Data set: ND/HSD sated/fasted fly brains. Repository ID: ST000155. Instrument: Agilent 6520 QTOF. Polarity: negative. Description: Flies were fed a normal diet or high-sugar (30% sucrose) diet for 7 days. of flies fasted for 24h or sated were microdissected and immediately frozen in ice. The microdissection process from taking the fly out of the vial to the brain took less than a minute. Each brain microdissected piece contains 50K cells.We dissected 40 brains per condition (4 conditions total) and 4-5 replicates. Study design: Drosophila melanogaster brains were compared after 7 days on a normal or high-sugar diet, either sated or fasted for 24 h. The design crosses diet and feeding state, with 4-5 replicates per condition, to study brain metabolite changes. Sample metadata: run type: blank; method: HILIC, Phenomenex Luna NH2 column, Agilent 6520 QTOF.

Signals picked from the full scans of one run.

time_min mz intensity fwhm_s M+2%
12.07 261.056 6.9e2 35 -
12.07 274.878 6.5e2 23 -
12.07 140.939 5.9e2 33 -
12.07 287.913 5.6e2 9 -
12.09 120.037 7.4e2 38 -
12.09 807.985 6.6e2 15 -
12.09 1015.982 5.5e2 13 -
12.11 193.053 1.1e3 20 -
12.11 352.857 1.0e3 30 -
12.12 254.903 1.2e3 45 -
12.14 134.972 1.3e3 103 -
12.14 234.923 1.2e3 29 -
12.14 706.990 5.6e2 25 -
12.14 256.237 5.5e2 16 -
12.16 270.883 1.2e3 17 -
12.16 198.962 9.8e2 31 -
12.16 173.076 5.5e2 8 -
12.17 217.001 9.7e2 33 -
12.17 198.907 5.9e2 16 -
12.21 257.045 6.7e2 20 -
12.21 253.017 5.9e2 11 -
12.22 176.928 1.2e3 57 -
12.22 270.932 9.6e2 18 -
12.22 156.985 9.2e2 33 -
12.27 258.922 1.3e3 13 -
12.27 152.937 8.8e2 23 -
12.27 227.202 5.7e2 16 -
12.29 294.892 7.4e2 65 -
12.31 196.934 6.4e2 12 -
12.32 94.981 1.3e3 24 -
12.32 270.880 1.2e3 32 -
12.32 177.038 1.0e3 18 -
12.32 114.926 9.2e2 14 -
12.32 287.910 6.8e2 21 -
12.34 143.107 1.3e3 38 -
12.34 156.989 9.3e2 11 -
12.34 121.030 9.1e2 29 -
12.34 270.926 8.1e2 13 -
12.34 230.914 7.3e2 12 -
12.34 1034.993 6.0e2 21 -
